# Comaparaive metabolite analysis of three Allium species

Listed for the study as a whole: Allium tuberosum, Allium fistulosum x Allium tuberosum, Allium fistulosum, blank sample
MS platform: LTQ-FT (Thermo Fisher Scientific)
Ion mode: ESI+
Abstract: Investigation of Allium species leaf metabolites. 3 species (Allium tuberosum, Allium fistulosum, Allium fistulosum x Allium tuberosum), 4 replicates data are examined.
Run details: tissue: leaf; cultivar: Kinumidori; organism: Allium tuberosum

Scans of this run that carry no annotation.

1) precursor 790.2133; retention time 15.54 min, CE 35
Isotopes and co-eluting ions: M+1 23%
465.1137, 100 / 628.0081, 99 / 466.1490, 76 / 702.2026, 65 / 304.2615, 49 / 771.2206, 49 / 772.3007, 48 / 519.9102, 46 / 303.0411, 32 / 638.9147, 26 / 583.7251, 23 / 457.3358, 23 / 604.2802, 22 / 627.0461, 22 / 606.1719, 21 / 534.7880, 20 / 369.1953, 20 / 754.3984, 19 / 410.1058, 18 / 672.2735, 17 / 658.4488, 16 / 748.2734, 16 / 668.1516, 16 / 468.1416, 15 / 628.7786, 15 / 385.1801, 15 / 737.5866, 14 / 745.9527, 13 / 345.3039, 12 / 760.1028, 12 / 595.3903, 11 / 654.4297, 10 / 726.0411, 10 / 478.0834, 9 / 563.0539, 9 / 274.2627, 8

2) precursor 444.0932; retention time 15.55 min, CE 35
314.9052, 100 / 380.0471, 55 / 251.1473, 52 / 369.0502, 6 / 426.1176, 4 / 313.0559, 2 / 211.1068, 2

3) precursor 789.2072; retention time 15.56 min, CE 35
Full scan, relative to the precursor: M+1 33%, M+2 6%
465.1234, 100 / 303.0857, 60 / 627.1755, 55 / 626.5753, 18 / 714.9335, 13 / 608.8766, 8 / 771.3984, 8 / 638.3226, 7 / 590.5519, 6 / 489.1627, 5 / 719.9853, 5 / 527.0409, 5 / 369.1240, 5 / 656.2642, 5 / 765.8569, 4 / 591.5253, 4 / 447.1054, 4 / 770.2632, 3 / 482.1068, 3 / 642.7585, 3 / 345.0897, 3 / 397.9577, 2

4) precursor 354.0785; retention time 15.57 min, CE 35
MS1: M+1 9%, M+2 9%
225.0174, 100 / 207.9703, 12 / 279.0845, 10 / 177.0843, 9 / 130.1526, 3 / 335.9919, 3

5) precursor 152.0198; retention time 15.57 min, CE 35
140.0553, 100 / 110.9574, 23 / 134.1008, 18 / 142.9113, 17 / 136.1128, 14 / 107.1016, 11 / 135.1161, 10 / 108.0005, 5 / 96.1190, 5 / 128.8840, 4 / 140.9012, 3 / 92.0132, 2

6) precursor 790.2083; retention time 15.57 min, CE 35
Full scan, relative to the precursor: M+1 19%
627.9433, 100 / 627.0941, 68 / 466.1577, 61 / 771.5307, 50 / 598.3338, 45 / 303.1031, 43 / 304.2836, 40 / 465.1587, 32 / 772.2043, 30 / 773.4561, 24 / 745.1312, 19 / 506.9354, 17 / 709.2933, 13 / 668.7491, 12 / 666.2960, 12 / 438.3694, 11 / 568.5837, 11 / 745.7602, 11 / 399.1394, 10 / 597.4269, 10 / 759.9382, 7 / 639.2487, 7 / 383.4739, 6 / 505.3086, 6 / 633.3823, 6 / 622.0051, 6 / 329.3207, 5 / 754.3339, 5 / 473.7846, 4 / 642.5470, 4 / 770.2031, 4 / 766.9951, 3 / 324.3499, 3 / 443.0225, 3 / 718.4351, 2

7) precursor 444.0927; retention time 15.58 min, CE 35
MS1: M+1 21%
314.9165, 100 / 251.0643, 60 / 380.1119, 53 / 369.0942, 5 / 426.1051, 4 / 312.9771, 2 / 425.4274, 2

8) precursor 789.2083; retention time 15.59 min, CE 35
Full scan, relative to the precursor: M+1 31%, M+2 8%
627.0748, 100 / 465.0264, 84 / 303.1825, 41 / 770.6318, 20 / 447.2000, 8 / 771.4635, 7 / 752.4870, 6 / 609.0988, 5 / 638.4509, 5 / 669.1523, 4 / 635.8589, 4 / 310.3588, 4 / 745.4546, 3 / 591.2535, 3 / 769.2021, 3 / 429.2332, 3 / 659.3011, 3 / 399.2605, 3 / 612.2805, 3 / 483.0790, 3 / 345.1225, 2 / 680.3810, 2

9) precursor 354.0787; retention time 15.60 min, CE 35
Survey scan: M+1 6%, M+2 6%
224.9840, 100 / 207.9448, 12 / 279.0287, 10 / 177.0534, 8 / 130.1360, 3 / 336.0963, 2

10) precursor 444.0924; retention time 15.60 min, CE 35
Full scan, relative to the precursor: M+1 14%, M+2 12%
314.9317, 100 / 380.0622, 52 / 251.1557, 51 / 369.0807, 4 / 426.1674, 4 / 313.0342, 3

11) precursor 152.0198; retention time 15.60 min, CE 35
139.8450, 100 / 133.9247, 71 / 88.1226, 64 / 124.1378, 59 / 136.0728, 51 / 111.0907, 37 / 143.1718, 23 / 135.1595, 21 / 96.1030, 19 / 107.1381, 17 / 128.8970, 12 / 145.0458, 6 / 149.0080, 6 / 108.0374, 6 / 106.0880, 3 / 95.0547, 3 / 132.1437, 3 / 137.0750, 3 / 119.9540, 3 / 116.0998, 2

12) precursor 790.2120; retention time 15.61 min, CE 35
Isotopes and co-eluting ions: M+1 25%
627.9439, 100 / 731.3644, 76 / 465.0981, 69 / 466.1897, 67 / 303.1782, 60 / 627.0768, 50 / 745.2499, 38 / 771.2391, 38 / 618.2068, 35 / 610.3002, 33 / 772.0733, 25 / 768.0042, 23 / 369.9576, 23 / 304.3184, 19 / 612.1099, 17 / 658.5782, 14 / 698.3876, 11 / 447.1105, 11 / 577.2545, 10 / 448.0122, 10 / 728.0866, 9 / 386.9075, 9 / 754.7637, 8 / 703.6436, 8 / 305.1736, 8 / 584.9921, 8 / 609.4758, 8 / 583.2556, 7 / 633.0911, 6 / 559.5297, 5 / 615.5431, 5 / 393.4206, 5 / 757.3875, 5 / 450.4816, 4 / 747.0164, 4 / 461.7092, 4

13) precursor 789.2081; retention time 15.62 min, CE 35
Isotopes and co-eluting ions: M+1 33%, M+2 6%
626.9276, 100 / 465.1321, 63 / 303.1404, 31 / 771.3777, 6 / 447.1091, 5 / 344.9318, 3 / 609.1046, 3 / 411.1907, 2

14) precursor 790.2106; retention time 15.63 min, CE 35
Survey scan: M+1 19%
627.1273, 100 / 465.0003, 77 / 628.1393, 52 / 466.0338, 43 / 613.3432, 36 / 771.9511, 32 / 771.2220, 32 / 303.1230, 26 / 530.2051, 23 / 598.0839, 16 / 304.1348, 13 / 624.7485, 11 / 709.1777, 10 / 655.3887, 10 / 699.0153, 9 / 781.6985, 9 / 395.0811, 8 / 489.2074, 7 / 579.5093, 7 / 744.3430, 7 / 531.2267, 7 / 497.1896, 6 / 692.1491, 6 / 561.2001, 6 / 346.2510, 6 / 599.4643, 5 / 447.2510, 5 / 757.3102, 5 / 745.3221, 4 / 746.4189, 3 / 583.6590, 3 / 568.1134, 3 / 410.9811, 3 / 775.0139, 3 / 274.0039, 3 / 267.1268, 3

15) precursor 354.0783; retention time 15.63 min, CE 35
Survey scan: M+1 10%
224.9760, 100 / 208.0001, 13 / 279.0224, 11 / 177.1246, 8 / 130.1351, 4 / 336.1294, 2

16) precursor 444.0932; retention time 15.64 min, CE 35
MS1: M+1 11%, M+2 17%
314.9500, 100 / 251.1071, 55 / 380.0627, 52 / 368.9732, 6 / 426.0649, 4 / 211.1622, 2 / 425.1346, 2

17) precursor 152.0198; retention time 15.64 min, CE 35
88.1038, 100 / 124.0686, 99 / 134.1026, 79 / 136.1090, 69 / 111.1416, 64 / 142.8935, 39 / 95.9968, 38 / 135.1331, 31 / 107.1219, 29 / 128.8940, 24 / 108.0587, 20 / 144.9556, 14 / 143.8168, 11 / 106.1360, 9 / 89.1131, 7 / 122.9012, 7 / 97.0580, 4 / 114.0929, 4 / 80.0507, 4 / 136.9866, 3 / 126.0001, 2 / 119.1324, 2

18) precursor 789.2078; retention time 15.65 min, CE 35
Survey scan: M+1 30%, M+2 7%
627.0064, 100 / 465.0529, 39 / 303.1172, 21 / 771.2747, 7 / 770.1678, 6 / 763.1175, 4 / 344.9750, 3 / 609.0289, 3 / 737.4102, 2 / 693.2300, 2 / 638.4136, 2 / 745.2723, 2

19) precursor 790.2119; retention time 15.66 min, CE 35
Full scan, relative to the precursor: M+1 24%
628.1185, 100 / 627.0803, 77 / 771.1390, 43 / 303.3052, 43 / 465.1010, 37 / 465.9980, 36 / 772.5672, 30 / 771.7919, 28 / 507.7376, 18 / 745.2343, 16 / 767.8962, 14 / 762.1412, 11 / 304.1801, 11 / 447.3902, 9 / 639.2149, 9 / 709.7386, 8 / 715.4518, 6 / 650.0732, 6 / 651.3442, 6 / 326.3196, 6 / 609.9679, 6 / 383.3182, 5 / 613.4867, 5 / 611.3907, 5 / 591.0228, 5 / 572.5957, 4 / 448.4037, 4 / 607.7893, 4 / 482.4044, 4 / 676.3393, 3 / 705.2750, 3 / 736.3198, 3 / 667.9503, 3 / 487.2286, 3 / 719.7304, 3 / 654.8729, 3

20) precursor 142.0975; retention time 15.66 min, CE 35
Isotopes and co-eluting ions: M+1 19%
97.9697, 100 / 114.0759, 9 / 124.0847, 2

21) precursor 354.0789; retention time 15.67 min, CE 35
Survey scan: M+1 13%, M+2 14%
225.0324, 100 / 207.9170, 11 / 279.1625, 11 / 177.1218, 7 / 338.0550, 3 / 336.1352, 3 / 130.0624, 3

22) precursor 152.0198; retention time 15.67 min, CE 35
140.1011, 100 / 136.0583, 19 / 134.0796, 15 / 111.0550, 15 / 142.8136, 14 / 96.1201, 10 / 135.1196, 7 / 110.1380, 5 / 106.0586, 4 / 89.9797, 3 / 132.1725, 3 / 143.9240, 2

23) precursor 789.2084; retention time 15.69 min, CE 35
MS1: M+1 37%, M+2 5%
627.1038, 100 / 465.1241, 28 / 626.4736, 22 / 770.1398, 22 / 303.1306, 19 / 771.2387, 7 / 447.0869, 5 / 608.7821, 3 / 750.1954, 3

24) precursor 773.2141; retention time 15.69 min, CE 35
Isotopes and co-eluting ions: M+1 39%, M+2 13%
611.0184, 100 / 449.0529, 22 / 287.1473, 13 / 593.1385, 2

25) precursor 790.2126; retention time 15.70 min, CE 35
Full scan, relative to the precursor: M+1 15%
628.0948, 100 / 627.0858, 38 / 771.1141, 20 / 465.1558, 18 / 466.1813, 18 / 304.0950, 16 / 303.0604, 13 / 734.2994, 12 / 610.1551, 9 / 750.6837, 7 / 710.0378, 7 / 771.9988, 6 / 753.5377, 6 / 772.6572, 5 / 615.2808, 4 / 706.8682, 4 / 428.9041, 4 / 281.0311, 4 / 656.3809, 4 / 591.8798, 3 / 443.9439, 3 / 595.3666, 3 / 603.5065, 3 / 657.1507, 3 / 521.3436, 3 / 531.2167, 3 / 415.9680, 3 / 762.7684, 2 / 612.1635, 2

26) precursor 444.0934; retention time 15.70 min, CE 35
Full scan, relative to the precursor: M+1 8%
314.9172, 100 / 251.0366, 46 / 380.1345, 41 / 369.1738, 5 / 426.0215, 4 / 312.9868, 4 / 425.0134, 3 / 211.0669, 2

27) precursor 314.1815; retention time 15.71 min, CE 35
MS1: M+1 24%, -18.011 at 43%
285.9891, 100 / 295.9939, 65 / 248.0070, 64 / 271.9627, 31 / 304.8427, 29 / 296.9925, 23 / 272.9828, 20 / 206.0320, 16 / 298.0491, 14 / 152.1599, 14 / 278.0765, 14 / 249.1062, 13 / 270.1924, 12 / 210.9982, 11 / 283.9849, 10 / 299.1258, 9 / 256.2415, 8 / 281.9667, 7 / 179.0257, 7 / 224.8643, 7 / 221.8446, 7 / 210.1249, 6 / 243.9824, 6 / 208.1773, 6 / 229.2853, 6 / 223.9104, 5 / 281.1205, 5 / 266.2452, 5 / 215.9576, 5 / 227.2414, 5 / 167.0034, 4 / 180.1093, 4 / 213.0540, 4 / 274.0548, 4 / 178.1100, 4 / 249.9316, 4

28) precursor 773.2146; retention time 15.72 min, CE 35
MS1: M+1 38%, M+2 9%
610.9931, 100 / 449.1292, 20 / 287.1243, 11

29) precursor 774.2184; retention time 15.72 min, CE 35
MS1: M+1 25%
612.2122, 100 / 611.1267, 81 / 449.0127, 39 / 450.1065, 18 / 287.2308, 13 / 755.5618, 9 / 288.1392, 7 / 724.5405, 7 / 610.4959, 6 / 607.6558, 4 / 751.4123, 3 / 588.3555, 3 / 752.7111, 3 / 528.8401, 3 / 615.6080, 3 / 730.5226, 3 / 606.6869, 3 / 492.1830, 2 / 421.6519, 2 / 432.0358, 2 / 635.7867, 2 / 613.4857, 2 / 729.6036, 2

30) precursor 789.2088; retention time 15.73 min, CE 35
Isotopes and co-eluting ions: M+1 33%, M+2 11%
627.1127, 100 / 770.2651, 37 / 465.1017, 24 / 303.2166, 18 / 771.2099, 11 / 638.1773, 9 / 612.4326, 5 / 561.0685, 3 / 637.3640, 3 / 507.1745, 2 / 608.9814, 2 / 515.3721, 2 / 739.2760, 2

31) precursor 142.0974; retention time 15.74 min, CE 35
97.9435, 100 / 113.9900, 8 / 124.0713, 2

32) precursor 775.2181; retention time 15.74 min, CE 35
613.1573, 100 / 612.0619, 39 / 450.1210, 17 / 451.1378, 15 / 287.1245, 11 / 611.1601, 11 / 609.8437, 8 / 645.2701, 7 / 494.1777, 6 / 470.9410, 6 / 758.5296, 5 / 288.0099, 5 / 449.2726, 5 / 757.0884, 4 / 481.4683, 4 / 385.3099, 4 / 289.1458, 4 / 283.0748, 3 / 730.4760, 3 / 397.3682, 3 / 422.7011, 2 / 655.3161, 2

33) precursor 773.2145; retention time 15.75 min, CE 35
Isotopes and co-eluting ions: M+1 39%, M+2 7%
611.0505, 100 / 449.0154, 24 / 287.1448, 13

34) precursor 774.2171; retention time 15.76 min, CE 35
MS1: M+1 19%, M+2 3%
612.1035, 100 / 611.0870, 29 / 450.1543, 16 / 449.0776, 13 / 288.2348, 8 / 287.1346, 6 / 733.0181, 3 / 755.7267, 3 / 491.4497, 3 / 559.5071, 2 / 628.3503, 2

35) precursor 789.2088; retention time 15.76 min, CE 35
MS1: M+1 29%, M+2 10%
627.1793, 100 / 465.0984, 27 / 626.5212, 19 / 770.2034, 13 / 771.2702, 11 / 303.2423, 7 / 609.1931, 6 / 737.8397, 4 / 752.8973, 4 / 637.0970, 4 / 484.4569, 4 / 758.3210, 4 / 764.8696, 4 / 648.8463, 3 / 584.3649, 3 / 298.3569, 2 / 703.7925, 2 / 573.2956, 2 / 639.1365, 2 / 436.1467, 2 / 455.3762, 2

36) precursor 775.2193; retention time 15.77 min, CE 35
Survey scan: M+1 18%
613.1712, 100 / 612.1331, 56 / 451.0148, 18 / 450.0087, 16 / 754.0723, 13 / 449.0916, 13 / 611.1746, 9 / 748.4831, 7 / 593.1174, 6 / 746.7293, 5 / 701.9417, 5 / 560.3327, 4 / 289.1440, 4 / 286.9390, 4 / 299.0293, 4 / 693.6197, 3 / 721.4189, 3 / 642.5463, 3 / 547.3203, 3 / 446.0985, 3 / 301.0082, 2 / 636.9483, 2 / 466.3120, 2 / 236.0229, 2 / 655.7509, 2 / 757.6729, 2

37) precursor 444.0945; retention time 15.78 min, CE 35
314.9564, 100 / 251.0597, 53 / 380.0306, 45 / 426.0601, 5 / 369.0863, 3 / 425.1649, 3

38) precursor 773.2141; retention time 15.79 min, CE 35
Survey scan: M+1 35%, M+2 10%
611.0165, 100 / 449.0508, 27 / 287.1553, 13

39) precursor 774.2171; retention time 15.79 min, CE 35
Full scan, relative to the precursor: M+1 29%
612.0919, 100 / 611.0214, 33 / 450.2256, 9 / 287.1594, 8 / 449.1920, 8 / 755.2675, 7 / 288.1049, 4 / 593.9305, 4 / 553.1603, 3

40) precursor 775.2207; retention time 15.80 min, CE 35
613.1414, 100 / 612.1442, 31 / 611.1671, 31 / 450.0992, 22 / 451.0929, 19 / 287.2117, 18 / 701.9500, 14 / 449.1359, 12 / 757.0493, 8 / 644.3715, 6 / 595.5049, 6 / 429.1447, 5 / 289.2188, 5 / 491.0900, 5 / 472.4617, 5 / 385.3928, 4 / 288.1609, 4 / 711.0289, 4 / 415.0285, 4 / 645.2738, 3 / 727.2570, 3 / 437.2033, 3 / 522.6297, 3 / 577.7634, 2 / 551.8107, 2 / 581.1358, 2 / 322.0927, 2
